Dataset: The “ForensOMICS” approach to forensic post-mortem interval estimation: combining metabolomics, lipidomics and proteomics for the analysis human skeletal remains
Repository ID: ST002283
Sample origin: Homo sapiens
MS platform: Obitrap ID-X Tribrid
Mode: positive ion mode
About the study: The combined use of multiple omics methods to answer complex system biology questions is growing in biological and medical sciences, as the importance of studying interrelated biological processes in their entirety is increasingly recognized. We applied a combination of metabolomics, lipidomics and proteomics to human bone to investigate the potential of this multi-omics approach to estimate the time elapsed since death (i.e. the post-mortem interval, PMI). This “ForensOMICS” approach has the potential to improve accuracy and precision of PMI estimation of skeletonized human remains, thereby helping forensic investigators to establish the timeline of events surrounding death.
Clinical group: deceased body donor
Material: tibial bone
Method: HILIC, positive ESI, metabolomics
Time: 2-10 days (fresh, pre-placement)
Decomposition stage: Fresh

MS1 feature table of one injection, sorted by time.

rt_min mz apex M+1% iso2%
7.06 527.7141 4.5e4 - -
7.08 312.1544 1.2e5 - -
7.08 144.0763 8.4e4 - -
7.09 352.1472 6.7e4 - -
7.09 275.1706 5.4e4 - -
7.12 184.9849 3.0e5 - -
7.12 127.0862 6.7e4 - -
7.12 226.1543 6.3e4 - -
7.12 329.2287 6.3e4 - -
7.12 668.9821 5.9e4 - -
7.12 572.9317 5.7e4 - -
7.12 583.3218 4.6e4 - -
7.12 468.3886 4.5e4 - -
7.12 886.0488 4.5e4 - -
7.12 258.1440 4.4e4 - -
7.13 217.1540 4.9e4 - -
7.15 134.1171 1.2e5 - -
7.16 161.9690 5.8e4 - -
7.16 659.3130 5.6e4 - -
7.17 521.7712 2.0e5 - -
7.17 142.9907 4.3e4 - -
7.18 173.4602 1.5e5 - -
7.21 173.1391 1.1e5 - -
7.21 369.1766 5.5e4 - -
7.21 573.2975 5.2e4 - -
7.23 196.1438 1.3e5 - -
7.23 426.2818 4.5e4 - -
7.24 126.0545 2.9e5 - -
7.24 425.2139 8.1e4 - -
7.24 690.9942 4.2e4 - -
7.28 687.6384 9.7e4 - -
7.28 181.0252 6.5e4 - -
7.30 270.1076 6.0e4 - -
7.30 658.4769 5.5e4 55 -
7.32 330.1650 1.6e5 17 -
7.32 685.7642 4.6e4 - -
7.32 752.4686 4.5e4 - -
7.33 270.1916 5.5e4 - -
7.33 312.1545 5.4e4 - -
7.35 603.1606 5.7e4 - -
7.35 173.4603 2.7e5 - -
7.35 572.2308 1.3e5 34 -
7.35 194.1170 1.3e5 - -
7.35 595.3075 1.1e5 - -
7.35 611.3860 1.0e5 - -
7.35 708.4429 8.7e4 - -
7.35 563.7355 7.5e4 - -
7.35 656.3032 5.9e4 - -
7.35 494.3179 5.6e4 - -
7.35 717.5210 5.0e4 - -
7.35 424.2185 4.8e4 - -
7.35 568.7345 4.5e4 - -
7.35 496.2506 4.3e4 - -
7.35 739.5344 4.3e4 - -
7.35 680.8018 4.2e4 - -
7.35 305.1562 4.2e4 - -
7.38 522.9997 1.7e5 - -
7.38 858.0981 1.6e5 - -
7.38 775.9843 1.3e5 - -
7.38 668.4801 1.2e5 - -
7.38 656.5272 1.1e5 - -
7.38 173.1027 9.5e4 - -
7.38 744.5816 8.7e4 - -
7.38 636.7778 8.4e4 - -
7.38 685.6489 8.3e4 - -
7.38 443.2241 8.1e4 - -
7.38 313.1497 7.8e4 - -
7.38 366.2021 7.5e4 - -
7.38 690.9946 7.0e4 - -
7.38 240.1798 6.6e4 - -
7.38 708.5095 6.5e4 - -
7.38 885.4471 6.3e4 52 -
7.38 258.1440 6.3e4 - -
7.38 584.3023 6.0e4 - -
7.38 607.4559 5.6e4 68 -
7.38 593.0865 5.0e4 - -
7.38 729.5902 4.9e4 - -
7.38 800.5589 4.9e4 - -
7.38 626.3956 4.8e4 - -
7.38 822.5713 4.8e4 - -
7.38 741.4636 4.8e4 - -
7.38 651.9838 4.5e4 - -
7.38 673.4951 4.5e4 100 -
7.38 793.0626 4.4e4 - -
7.38 700.3301 4.3e4 - -
7.39 115.0862 1.4e5 - -
7.39 460.3109 1.0e5 - -
7.39 820.0099 7.0e4 83 -
7.40 695.4341 5.3e4 - -
7.40 466.4091 5.0e4 - -
7.40 670.8657 4.8e4 - -
7.40 776.4831 4.3e4 - -
7.40 548.3632 4.3e4 - -
7.41 154.0970 4.5e4 - -
7.43 476.2132 5.6e4 - -
7.45 229.1652 4.9e4 - -
7.46 129.1018 1.8e5 - -
7.47 118.0858 2.5e5 - -
7.47 387.2599 1.1e5 - -
7.47 734.5190 7.1e4 - -
